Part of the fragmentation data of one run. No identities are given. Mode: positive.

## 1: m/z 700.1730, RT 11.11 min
|ProductMz|abundance %|
|:-:|:-:|
|117.0952|34|
|433.2790|33|
|447.2924|36|
|679.4594|39|
|696.4636|31|
|696.7120|100|
|696.9645|74|
|697.1387|43|
|697.2208|57|
|697.4713|47|

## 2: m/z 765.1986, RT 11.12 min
|ProductMz|abundance %|
|:-:|:-:|
|175.1377|1|
|439.2779|1|
|447.2992|1|
|496.3326|1|
|526.3410|1|
|555.3573|1|
|701.4832|1|
|716.4975|1|
|762.0202|1|
|765.1884|100|

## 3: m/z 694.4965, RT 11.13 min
|ProductMz|abundance %|
|:-:|:-:|
|380.2490|72|
|402.2613|69|
|409.2707|73|
|431.2850|100|
|438.2875|61|
|460.3060|77|
|467.3099|78|
|489.3268|63|
|692.2172|86|
|692.4678|83|

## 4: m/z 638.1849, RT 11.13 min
|ProductMz|abundance %|
|:-:|:-:|
|133.0896|2|
|353.8877|2|
|432.2727|4|
|468.3021|2|
|475.3029|2|
|634.6650|5|
|634.9146|2|
|635.4036|2|
|635.4424|2|
|638.1763|100|

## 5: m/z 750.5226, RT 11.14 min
|ProductMz|abundance %|
|:-:|:-:|
|132.1074|3|
|701.4833|2|
|701.8140|3|
|702.1588|2|
|707.9782|2|
|730.8359|2|
|731.1714|2|
|731.4866|2|
|747.4984|2|
|750.5124|100|

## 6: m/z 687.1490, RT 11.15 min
|ProductMz|abundance %|
|:-:|:-:|
|117.0949|1|
|380.2476|2|
|409.2694|2|
|438.2914|2|
|447.2982|2|
|505.3362|1|
|667.4579|2|
|679.4601|2|
|685.4551|2|
|687.1390|100|

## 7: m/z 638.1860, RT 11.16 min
|ProductMz|abundance %|
|:-:|:-:|
|402.2618|50|
|410.2575|53|
|417.2632|45|
|497.3192|62|
|537.3255|43|
|563.3824|57|
|606.4008|44|
|634.9229|92|
|635.3987|100|

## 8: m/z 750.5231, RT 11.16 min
|ProductMz|abundance %|
|:-:|:-:|
|117.0934|1|
|409.2686|1|
|446.2881|1|
|695.4496|1|
|701.4843|3|
|701.8126|2|
|702.1481|2|
|731.1702|1|
|747.5087|1|
|750.5130|100|

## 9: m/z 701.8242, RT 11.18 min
|ProductMz|abundance %|
|:-:|:-:|
|117.0945|1|
|389.2529|1|
|433.2789|1|
|438.2913|1|
|447.2930|1|
|460.3029|1|
|489.3229|1|
|518.3463|1|
|679.4594|1|
|701.8149|100|

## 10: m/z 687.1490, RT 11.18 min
|ProductMz|abundance %|
|:-:|:-:|
|117.0955|1|
|389.2537|1|
|409.2708|1|
|438.2934|1|
|447.2968|1|
|467.3123|1|
|496.3313|1|
|679.4578|1|
|685.4560|2|
|687.1392|100|

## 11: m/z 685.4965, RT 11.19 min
|ProductMz|abundance %|
|:-:|:-:|
|409.2683|58|
|438.2888|76|
|447.2943|53|
|467.3117|49|
|496.3320|51|
|563.3762|50|
|621.4158|48|
|679.4602|67|
|682.1376|54|
|682.4615|100|

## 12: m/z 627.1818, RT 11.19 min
|ProductMz|abundance %|
|:-:|:-:|
|226.9521|51|
|395.2533|31|
|461.2932|37|
|511.3358|31|
|623.9170|36|
|624.1631|42|
|624.4472|100|
|624.9578|80|

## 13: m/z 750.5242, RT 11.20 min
|ProductMz|abundance %|
|:-:|:-:|
|175.1344|33|
|388.2412|33|
|405.2504|40|
|475.3074|43|
|686.8024|33|
|687.1422|45|
|687.4731|40|
|701.4872|52|
|701.8174|100|
|702.1551|60|

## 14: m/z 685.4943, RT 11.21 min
|ProductMz|abundance %|
|:-:|:-:|
|380.2474|67|
|389.2512|74|
|409.2697|71|
|438.2877|75|
|447.2915|98|
|467.3130|64|
|563.3768|66|
|621.4190|78|
|679.4617|83|
|682.4628|100|

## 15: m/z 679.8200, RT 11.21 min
|ProductMz|abundance %|
|:-:|:-:|
|380.2509|65|
|389.2537|59|
|409.2701|100|
|438.2920|94|
|438.7908|42|
|447.2947|64|
|467.3127|69|
|496.3322|74|
|496.8369|41|
|525.3505|52|

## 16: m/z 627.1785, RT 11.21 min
|ProductMz|abundance %|
|:-:|:-:|
|359.2357|2|
|396.2508|2|
|405.2489|1|
|624.4551|4|
|624.9536|2|
|627.1708|100|

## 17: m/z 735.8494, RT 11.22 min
|ProductMz|abundance %|
|:-:|:-:|
|117.0953|30|
|132.1055|26|
|679.4654|28|
|686.7987|68|
|687.1383|100|
|687.4739|61|
|716.1611|55|
|716.4861|86|
|716.8167|35|
|717.1547|38|

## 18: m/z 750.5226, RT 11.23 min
|ProductMz|abundance %|
|:-:|:-:|
|388.2475|1|
|417.2714|1|
|438.2914|1|
|447.2925|1|
|475.3044|1|
|686.8040|1|
|687.1361|1|
|701.4813|1|
|701.8123|1|
|750.5125|100|

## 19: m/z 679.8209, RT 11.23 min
|ProductMz|abundance %|
|:-:|:-:|
|117.0947|64|
|380.2496|76|
|389.2538|71|
|409.2699|90|
|438.2907|92|
|438.7926|70|
|447.2935|84|
|467.3113|100|
|496.3322|76|
|525.3527|54|

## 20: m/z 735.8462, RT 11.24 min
|ProductMz|abundance %|
|:-:|:-:|
|172.1128|1|
|482.3176|1|
|686.8043|4|
|687.1356|4|
|687.4753|3|
|687.8105|2|
|716.4845|2|
|733.1622|1|
|733.4974|1|
|735.8378|100|

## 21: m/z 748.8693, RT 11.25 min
|ProductMz|abundance %|
|:-:|:-:|
|417.2654|47|
|447.2911|48|
|504.3253|46|
|687.1369|57|
|687.4751|59|
|701.8142|62|
|745.1719|69|
|745.5042|81|
|745.8407|100|
|746.1758|66|

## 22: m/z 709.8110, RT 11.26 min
|ProductMz|abundance %|
|:-:|:-:|
|686.8066|81|
|687.1385|100|
|687.4736|62|
|687.8067|28|
|688.1416|13|
|696.4608|5|
|707.4645|18|
|707.7210|22|
|707.9691|21|
|708.2238|11|

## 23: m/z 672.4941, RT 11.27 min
|ProductMz|abundance %|
|:-:|:-:|
|108.0916|39|
|117.0935|53|
|157.1242|27|
|166.1306|26|
|175.1361|29|
|389.2474|26|
|505.3367|41|
|563.3732|24|
|670.4437|37|
|670.9457|100|

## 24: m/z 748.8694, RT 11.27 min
|ProductMz|abundance %|
|:-:|:-:|
|389.2533|46|
|409.2698|44|
|417.2670|43|
|621.4186|46|
|701.4790|42|
|701.8152|53|
|737.5065|49|
|745.1677|100|
|745.5057|64|
|745.8438|79|

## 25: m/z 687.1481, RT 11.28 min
|ProductMz|abundance %|
|:-:|:-:|
|409.2693|1|
|438.2897|1|
|447.2930|1|
|467.3121|1|
|496.3302|1|
|505.3352|1|
|621.4211|1|
|679.4601|1|
|685.4553|3|
|687.1385|100|

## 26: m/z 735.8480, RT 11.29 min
|ProductMz|abundance %|
|:-:|:-:|
|424.2729|1|
|447.2943|1|
|453.2961|1|
|467.3073|1|
|679.4640|1|
|686.8065|2|
|687.1401|3|
|687.4657|1|
|687.8054|1|
|735.8376|100|

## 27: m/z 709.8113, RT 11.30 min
|ProductMz|abundance %|
|:-:|:-:|
|686.8050|86|
|687.1393|100|
|687.4724|77|
|687.8104|39|
|688.1389|12|
|706.4871|14|
|707.4695|12|
|707.7153|18|
|707.9708|19|
|708.2256|11|

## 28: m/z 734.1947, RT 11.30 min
|ProductMz|abundance %|
|:-:|:-:|
|438.2917|33|
|447.2929|30|
|467.3102|32|
|496.3297|28|
|686.8053|86|
|687.1396|100|
|687.4731|45|
|730.8281|46|
|731.1712|57|
|731.5045|47|

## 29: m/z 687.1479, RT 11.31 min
|ProductMz|abundance %|
|:-:|:-:|
|409.2694|1|
|438.2881|1|
|447.2948|1|
|467.3116|1|
|505.3351|1|
|525.3532|1|
|621.4158|1|
|679.4604|1|
|685.4540|2|
|687.1385|100|

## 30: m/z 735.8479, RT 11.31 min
|ProductMz|abundance %|
|:-:|:-:|
|395.2536|1|
|453.2991|1|
|482.3184|1|
|686.8037|1|
|687.1364|2|
|687.4716|1|
|687.8101|1|
|733.2440|1|
|733.4837|1|
|735.8371|100|

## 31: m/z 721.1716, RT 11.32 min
|ProductMz|abundance %|
|:-:|:-:|
|132.1063|2|
|701.4799|9|
|701.8143|12|
|702.1462|5|
|702.4786|5|
|718.4784|4|
|718.7267|5|
|718.9795|7|
|719.2319|3|
|721.1618|100|

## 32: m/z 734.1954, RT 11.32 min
|ProductMz|abundance %|
|:-:|:-:|
|438.2901|49|
|467.3106|37|
|482.3159|49|
|540.3620|45|
|686.8057|75|
|687.1395|100|
|687.4755|66|
|687.8083|48|
|731.1620|41|
|731.4981|44|

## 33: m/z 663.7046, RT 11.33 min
|ProductMz|abundance %|
|:-:|:-:|
|158.9685|31|
|409.2749|40|
|627.4212|31|
|635.9248|26|
|649.9355|28|
|659.9202|28|
|660.1840|89|
|660.4454|100|
|660.6819|70|
|660.9315|32|

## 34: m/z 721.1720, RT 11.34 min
|ProductMz|abundance %|
|:-:|:-:|
|132.1064|40|
|438.2891|29|
|467.8143|30|
|701.4776|84|
|701.8196|100|
|702.1454|76|
|718.4802|48|
|718.7281|61|
|718.9792|64|
|719.2261|39|

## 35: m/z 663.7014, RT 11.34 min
|ProductMz|abundance %|
|:-:|:-:|
|157.1260|2|
|388.2450|1|
|519.8395|2|
|659.9370|1|
|660.1903|6|
|660.4393|4|
|660.6885|4|
|660.9332|2|
|661.4531|2|
|663.6946|100|

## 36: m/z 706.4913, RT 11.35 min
|ProductMz|abundance %|
|:-:|:-:|
|686.8047|100|
|687.1381|88|
|687.4762|60|
|687.8079|23|
|702.8203|11|
|702.9779|13|
|703.2277|19|
|703.4763|26|
|703.7274|15|
|706.4843|77|

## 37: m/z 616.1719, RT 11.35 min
|ProductMz|abundance %|
|:-:|:-:|
|216.9272|3|
|616.1628|100|

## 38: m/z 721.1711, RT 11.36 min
|ProductMz|abundance %|
|:-:|:-:|
|389.2556|1|
|402.2603|1|
|431.2832|1|
|438.2893|1|
|447.2959|1|
|701.4838|2|
|701.8109|2|
|718.7278|2|
|718.9817|1|
|721.1620|100|

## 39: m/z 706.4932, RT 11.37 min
|ProductMz|abundance %|
|:-:|:-:|
|686.8043|49|
|687.1365|59|
|687.4736|31|
|687.8092|12|
|688.1372|5|
|702.9796|7|
|703.2271|19|
|703.4761|14|
|703.7257|6|
|706.4866|100|

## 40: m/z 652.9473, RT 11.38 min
|ProductMz|abundance %|
|:-:|:-:|
|319.1766|3|
|359.2280|3|
|410.2619|4|
|453.3038|4|
|453.9720|3|
|638.4360|3|
|649.4248|11|
|649.6887|7|
|651.4445|15|
|652.9377|100|

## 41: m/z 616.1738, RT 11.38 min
|ProductMz|abundance %|
|:-:|:-:|
|615.4094|3|
|615.9112|74|
|616.1625|100|
|616.4126|91|
|616.6634|44|

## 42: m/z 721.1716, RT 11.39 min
|ProductMz|abundance %|
|:-:|:-:|
|373.2422|1|
|409.2705|1|
|431.2805|1|
|438.2911|1|
|447.2937|1|
|467.3122|1|
|489.3250|1|
|496.3296|1|
|718.9771|1|
|721.1618|100|

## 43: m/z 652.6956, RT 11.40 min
|ProductMz|abundance %|
|:-:|:-:|
|81.0384|1|
|380.2469|1|
|439.2777|2|
|475.3045|2|
|648.9290|2|
|649.1818|4|
|649.4323|4|
|649.6832|3|
|650.4151|2|
|652.6859|100|

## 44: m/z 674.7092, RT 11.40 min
|ProductMz|abundance %|
|:-:|:-:|
|108.0902|66|
|117.0962|100|
|351.2290|90|
|438.2921|65|
|447.2911|85|
|467.3091|75|
|496.3348|86|
|505.3408|63|
|563.3771|72|
|663.4391|65|

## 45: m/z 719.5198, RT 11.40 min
|ProductMz|abundance %|
|:-:|:-:|
|117.0959|63|
|431.2837|52|
|447.2948|67|
|496.3308|58|
|505.3395|54|
|518.3456|55|
|621.4219|55|
|716.1531|78|
|716.4873|100|
|716.8198|51|

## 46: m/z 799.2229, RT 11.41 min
|ProductMz|abundance %|
|:-:|:-:|
|389.2540|2|
|461.2945|1|
|525.3510|2|
|612.4156|1|
|720.8250|3|
|721.1640|2|
|721.4972|1|
|735.8394|3|
|736.1580|1|
|799.2122|100|

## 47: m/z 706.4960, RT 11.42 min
|ProductMz|abundance %|
|:-:|:-:|
|438.2910|2|
|467.3150|2|
|686.8035|7|
|687.1399|8|
|687.4753|4|
|702.9800|2|
|703.2278|3|
|703.4742|3|
|703.7290|3|
|706.4871|100|

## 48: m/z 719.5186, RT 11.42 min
|ProductMz|abundance %|
|:-:|:-:|
|117.0950|70|
|431.2839|100|
|433.2795|61|
|438.2917|85|
|447.2965|79|
|460.3059|84|
|467.3085|82|
|496.3325|68|
|505.3397|55|
|716.4918|94|

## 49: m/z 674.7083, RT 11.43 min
|ProductMz|abundance %|
|:-:|:-:|
|117.0960|3|
|389.2546|3|
|438.2885|3|
|467.3143|3|
|505.3340|4|
|663.4456|4|
|671.4514|3|
|672.4374|3|
|673.1237|3|
|674.7018|100|

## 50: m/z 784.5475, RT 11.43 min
|ProductMz|abundance %|
|:-:|:-:|
|431.2826|1|
|447.2960|1|
|526.3529|1|
|706.4899|1|
|720.8317|1|
|721.1685|1|
|721.4960|2|
|735.8334|2|
|736.1721|2|
|784.5365|100|

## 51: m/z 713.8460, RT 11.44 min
|ProductMz|abundance %|
|:-:|:-:|
|402.2632|22|
|431.2836|28|
|438.2895|24|
|489.3236|22|
|496.3319|22|
|687.8066|28|
|710.9716|58|
|711.2232|100|
|711.4756|82|
|711.7267|52|

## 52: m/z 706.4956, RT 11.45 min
|ProductMz|abundance %|
|:-:|:-:|
|409.2696|1|
|438.2904|1|
|447.2944|1|
|679.4620|1|
|686.8077|2|
|687.1389|2|
|687.4722|2|
|703.2253|2|
|703.4803|2|
|706.4865|100|

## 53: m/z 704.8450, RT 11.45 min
|ProductMz|abundance %|
|:-:|:-:|
|438.2912|35|
|467.3125|41|
|621.4194|37|
|686.8019|41|
|687.1374|45|
|701.4800|65|
|701.8162|100|
|702.1480|64|
|702.9773|65|
|703.2251|68|

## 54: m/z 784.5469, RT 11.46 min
|ProductMz|abundance %|
|:-:|:-:|
|438.2880|1|
|706.4909|1|
|720.8301|2|
|721.1572|1|
|721.4963|1|
|735.5084|1|
|735.8344|2|
|736.1594|1|
|769.8560|1|
|784.5364|100|

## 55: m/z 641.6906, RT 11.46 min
|ProductMz|abundance %|
|:-:|:-:|
|461.2940|25|
|525.3506|31|
|533.3464|25|
|638.1775|29|
|638.4268|100|
|638.6924|38|
|638.9309|38|

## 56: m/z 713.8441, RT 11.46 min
|ProductMz|abundance %|
|:-:|:-:|
|409.2704|20|
|431.2834|23|
|438.2884|24|
|460.3015|19|
|710.9722|58|
|711.2243|84|
|711.4743|100|
|711.7288|43|
|711.8101|20|
|711.9808|22|

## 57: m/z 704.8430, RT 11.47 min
|ProductMz|abundance %|
|:-:|:-:|
|380.2462|62|
|409.2679|81|
|438.2890|73|
|447.2945|62|
|467.3126|74|
|701.4805|73|
|701.8149|100|
|702.1489|76|
|702.9793|61|
|703.2235|97|

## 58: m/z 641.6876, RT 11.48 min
|ProductMz|abundance %|
|:-:|:-:|
|344.2133|1|
|453.2919|1|
|475.3094|1|
|482.8130|2|
|533.8579|1|
|598.4007|1|
|638.1750|2|
|638.4319|4|
|638.7844|1|
|641.6821|100|

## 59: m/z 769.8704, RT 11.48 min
|ProductMz|abundance %|
|:-:|:-:|
|504.3252|1|
|706.1477|2|
|706.4924|1|
|706.8218|1|
|720.8239|2|
|721.1660|2|
|721.4950|2|
|721.8327|1|
|767.5229|1|
|769.8608|100|

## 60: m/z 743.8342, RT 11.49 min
|ProductMz|abundance %|
|:-:|:-:|
|132.1074|5|
|706.1542|6|
|720.8278|97|
|721.1621|100|
|721.4971|65|
|721.8318|35|
|722.1687|17|
|722.4955|6|
|740.1738|7|
|740.5063|9|

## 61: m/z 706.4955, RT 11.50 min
|ProductMz|abundance %|
|:-:|:-:|
|389.2504|1|
|409.2693|1|
|438.2897|1|
|447.2954|1|
|467.3094|1|
|496.3333|1|
|505.3357|1|
|621.4174|1|
|679.4623|1|
|706.4865|100|

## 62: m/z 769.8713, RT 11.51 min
|ProductMz|abundance %|
|:-:|:-:|
|388.2428|1|
|475.3086|1|
|496.3318|1|
|533.3483|1|
|706.1600|1|
|706.4898|2|
|720.8265|1|
|721.1618|2|
|721.4926|1|
|769.8610|100|

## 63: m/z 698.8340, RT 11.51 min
|ProductMz|abundance %|
|:-:|:-:|
|380.2499|49|
|409.2686|79|
|409.7690|39|
|438.2913|100|
|447.2947|40|
|467.3129|71|
|467.8128|44|
|496.3334|80|
|496.8352|41|
|525.3542|47|

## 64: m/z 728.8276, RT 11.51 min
|ProductMz|abundance %|
|:-:|:-:|
|706.1526|79|
|706.4874|100|
|706.8213|62|
|707.1568|31|
|707.4883|13|
|707.8261|4|
|725.1532|4|
|725.4984|4|
|726.1633|5|
|726.4855|5|

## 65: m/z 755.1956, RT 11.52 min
|ProductMz|abundance %|
|:-:|:-:|
|482.3186|2|
|706.1483|7|
|706.4892|9|
|706.8244|6|
|707.1520|2|
|735.5096|4|
|735.8389|5|
|736.1711|4|
|736.5147|2|
|755.1853|100|

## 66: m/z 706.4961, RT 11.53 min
|ProductMz|abundance %|
|:-:|:-:|
|117.0957|1|
|389.2535|1|
|409.2694|1|
|438.2896|1|
|447.2956|1|
|467.3108|1|
|496.3315|1|
|525.3528|1|
|679.4616|1|
|706.4865|100|

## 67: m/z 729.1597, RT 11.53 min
|ProductMz|abundance %|
|:-:|:-:|
|706.1519|100|
|706.4857|96|
|706.8218|67|
|707.1572|41|
|707.4945|15|
|710.9718|4|
|711.2173|4|
|711.4717|6|
|725.5009|4|
|726.1584|4|

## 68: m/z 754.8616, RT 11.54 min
|ProductMz|abundance %|
|:-:|:-:|
|117.0960|20|
|175.1368|19|
|424.2727|19|
|447.3013|23|
|706.1534|81|
|706.4835|100|
|706.8209|96|
|707.1553|42|
|735.8395|33|
|752.5263|23|

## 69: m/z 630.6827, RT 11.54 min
|ProductMz|abundance %|
|:-:|:-:|
|226.9529|2|
|627.1656|2|
|627.4146|2|
|628.3981|3|
|628.7652|2|
|629.0978|3|
|630.6737|100|

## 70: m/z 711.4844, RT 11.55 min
|ProductMz|abundance %|
|:-:|:-:|
|117.0960|8|
|489.8233|9|
|496.3347|8|
|707.1548|12|
|707.4883|39|
|707.8237|100|
|708.1576|39|
|708.4875|16|
|709.7339|10|
|711.4747|55|

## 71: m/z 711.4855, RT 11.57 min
|ProductMz|abundance %|
|:-:|:-:|
|409.2704|9|
|438.2942|9|
|707.1521|10|
|707.4874|39|
|707.8234|100|
|708.1593|35|
|708.4982|9|
|709.4872|12|
|709.7319|10|
|711.4774|41|

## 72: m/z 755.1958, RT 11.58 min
|ProductMz|abundance %|
|:-:|:-:|
|424.2747|1|
|438.2897|1|
|453.2984|1|
|511.3438|1|
|679.4606|1|
|706.1533|3|
|706.4880|4|
|706.8246|3|
|707.1540|2|
|755.1849|100|

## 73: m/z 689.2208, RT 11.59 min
|ProductMz|abundance %|
|:-:|:-:|
|175.1349|4|
|505.3376|4|
|621.4200|4|
|685.7018|6|
|685.9562|6|
|686.2146|4|
|686.8061|42|
|687.1380|49|
|687.4730|29|
|689.2109|100|

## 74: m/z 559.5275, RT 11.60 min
|ProductMz|abundance %|
|:-:|:-:|
|557.3990|100|

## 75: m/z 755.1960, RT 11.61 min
|ProductMz|abundance %|
|:-:|:-:|
|424.2728|1|
|438.2922|1|
|453.3017|1|
|467.3118|1|
|679.4594|1|
|706.1511|2|
|706.4927|3|
|706.8202|2|
|707.1523|1|
|755.1860|100|

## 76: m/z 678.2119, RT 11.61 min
|ProductMz|abundance %|
|:-:|:-:|
|425.2628|2|
|504.3310|3|
|525.3489|3|
|674.4531|3|
|674.6972|9|
|674.9391|4|
|675.2019|6|
|675.4597|4|
|676.4708|3|
|678.2049|100|

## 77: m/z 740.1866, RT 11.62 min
|ProductMz|abundance %|
|:-:|:-:|
|132.1047|4|
|351.2259|2|
|447.2982|3|
|720.8340|7|
|721.1610|8|
|721.4996|4|
|736.7416|5|
|737.0199|3|
|737.5012|3|
|740.1768|100|

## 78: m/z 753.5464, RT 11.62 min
|ProductMz|abundance %|
|:-:|:-:|
|438.2866|29|
|453.2959|29|
|482.3189|26|
|706.1537|99|
|706.4902|100|
|706.8222|48|
|707.1511|31|
|750.5142|67|
|750.7519|31|
|751.0054|29|

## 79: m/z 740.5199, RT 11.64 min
|ProductMz|abundance %|
|:-:|:-:|
|438.2926|2|
|496.3314|2|
|525.3543|2|
|720.8265|4|
|721.1621|4|
|721.5102|3|
|737.2424|2|
|737.5114|2|
|738.4906|2|
|740.5092|100|

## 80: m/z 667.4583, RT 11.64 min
|ProductMz|abundance %|
|:-:|:-:|
|226.9573|3|
|652.4344|4|
|652.6865|4|
|652.9396|3|
|663.6935|8|
|663.8828|3|
|663.9467|25|
|664.2006|14|
|664.4385|13|
|667.4504|100|

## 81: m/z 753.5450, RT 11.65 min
|ProductMz|abundance %|
|:-:|:-:|
|438.2907|40|
|453.2937|46|
|467.3140|34|
|482.3141|43|
|496.3333|41|
|706.1586|66|
|706.4871|100|
|706.8214|60|
|750.5096|59|
|751.0036|39|

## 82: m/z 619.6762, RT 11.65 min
|ProductMz|abundance %|
|:-:|:-:|
|496.3279|42|
|617.4241|100|

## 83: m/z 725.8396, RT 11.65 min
|ProductMz|abundance %|
|:-:|:-:|
|706.1534|100|
|706.4866|89|
|706.8212|55|
|707.1567|21|
|707.4875|9|
|722.1631|11|
|722.2313|6|
|722.4887|9|
|724.2540|5|
|725.8345|98|

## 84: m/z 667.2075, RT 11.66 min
|ProductMz|abundance %|
|:-:|:-:|
|81.0356|3|
|226.9533|3|
|652.9341|3|
|663.4413|3|
|663.6940|11|
|663.9492|12|
|664.1956|9|
|664.4349|5|
|664.6971|3|
|667.1996|100|

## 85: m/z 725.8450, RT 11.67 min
|ProductMz|abundance %|
|:-:|:-:|
|706.1529|54|
|706.4885|65|
|706.8188|41|
|707.1572|13|
|707.4911|8|
|722.1660|5|
|722.2325|7|
|722.4873|10|
|722.7300|5|
|725.8346|100|

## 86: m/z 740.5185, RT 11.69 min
|ProductMz|abundance %|
|:-:|:-:|
|409.2682|1|
|431.2834|1|
|438.2894|2|
|489.3242|1|
|721.1623|1|
|736.7416|1|
|736.9928|2|
|737.2440|2|
|737.4960|2|
|740.5105|100|

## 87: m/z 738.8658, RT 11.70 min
|ProductMz|abundance %|
|:-:|:-:|
|460.2995|22|
|467.3110|26|
|735.5073|31|
|735.7585|19|
|735.8406|27|
|736.1641|22|
|736.4923|61|
|736.7432|87|
|736.9952|100|
|737.2414|42|

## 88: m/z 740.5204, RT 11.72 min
|ProductMz|abundance %|
|:-:|:-:|
|402.2622|1|
|409.2726|1|
|438.2900|1|
|460.3054|1|
|489.3208|1|
|736.7449|1|
|736.9941|3|
|737.2487|1|
|737.4967|1|
|740.5104|100|

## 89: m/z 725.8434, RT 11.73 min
|ProductMz|abundance %|
|:-:|:-:|
|438.2910|1|
|447.2961|2|
|467.3131|1|
|496.3319|1|
|679.4587|1|
|706.1552|5|
|706.4886|5|
|706.8217|3|
|707.1508|1|
|725.8352|100|

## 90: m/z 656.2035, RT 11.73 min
|ProductMz|abundance %|
|:-:|:-:|
|216.9244|30|
|226.9579|36|
|381.2382|27|
|424.2732|35|
|503.3314|26|
|652.6861|86|
|652.9476|100|
|653.1879|62|
|653.4451|62|
|653.6649|28|

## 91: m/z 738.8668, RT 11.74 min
|ProductMz|abundance %|
|:-:|:-:|
|375.2371|15|
|431.2795|13|
|438.2932|14|
|460.3046|13|
|621.4177|12|
|723.4862|15|
|736.4921|50|
|736.7415|100|
|736.9943|45|
|737.2427|50|

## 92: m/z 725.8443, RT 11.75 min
|ProductMz|abundance %|
|:-:|:-:|
|409.2691|2|
|438.7927|1|
|447.2917|1|
|467.3137|1|
|496.3309|1|
|679.4633|1|
|706.1546|3|
|706.4851|3|
|706.8282|2|
|725.8351|100|

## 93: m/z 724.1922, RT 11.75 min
|ProductMz|abundance %|
|:-:|:-:|
|409.2751|48|
|438.2921|49|
|447.2969|41|
|467.3133|39|
|525.3550|46|
|706.1533|57|
|706.4859|72|
|720.8284|78|
|721.1597|100|
|721.5002|87|

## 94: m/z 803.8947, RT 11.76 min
|ProductMz|abundance %|
|:-:|:-:|
|226.9550|1|
|467.8137|1|
|497.8206|1|
|725.8348|2|
|726.1663|1|
|740.1786|4|
|740.5132|2|
|754.8464|2|
|755.1821|2|
|803.8862|100|

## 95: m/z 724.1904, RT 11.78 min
|ProductMz|abundance %|
|:-:|:-:|
|409.2729|58|
|438.2905|73|
|447.2961|62|
|467.3089|96|
|496.3313|90|
|679.4604|58|
|706.4904|63|
|720.8296|66|
|721.1627|100|
|721.4991|79|

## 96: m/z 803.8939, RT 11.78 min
|ProductMz|abundance %|
|:-:|:-:|
|99.0840|2|
|226.9521|1|
|447.2950|1|
|725.5047|2|
|726.1732|2|
|740.1840|2|
|740.5269|1|
|740.8403|2|
|755.1830|2|
|803.8844|100|

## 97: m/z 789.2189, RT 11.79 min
|ProductMz|abundance %|
|:-:|:-:|
|460.3051|1|
|725.4923|3|
|725.8333|1|
|726.1716|2|
|726.5045|1|
|740.1821|5|
|740.5107|3|
|740.8440|3|
|741.1791|3|
|789.2095|100|

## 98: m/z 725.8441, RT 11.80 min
|ProductMz|abundance %|
|:-:|:-:|
|389.2524|1|
|409.2710|1|
|438.2937|1|
|447.2958|1|
|467.3103|1|
|496.3309|1|
|505.3368|1|
|525.3550|1|
|679.4623|1|
|725.8352|100|

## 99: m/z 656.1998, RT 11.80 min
|ProductMz|abundance %|
|:-:|:-:|
|158.9689|1|
|216.9276|2|
|395.2510|2|
|432.2739|1|
|467.3005|1|
|512.3303|2|
|540.3577|1|
|555.3628|1|
|653.4317|2|
|656.1927|100|

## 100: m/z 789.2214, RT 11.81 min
|ProductMz|abundance %|
|:-:|:-:|
|388.7393|29|
|447.2946|27|
|467.3077|27|
|725.5004|31|
|725.8305|50|
|726.1827|31|
|740.1740|100|
|740.5089|86|
|740.8456|77|
|741.1737|31|

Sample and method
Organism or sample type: Mus musculus
Instrument: impact
Latitude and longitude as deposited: 32.84 N, 117.26 W
Infection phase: post
Health: Chagas disease (infected)
Treatment: Trypanosoma cruzi infection (CL+Luc)
Method: LC-MS C18 positive ESI, maXis Impact
Time: day 7 post-infection
Extract: 50% methanol
Material: feces
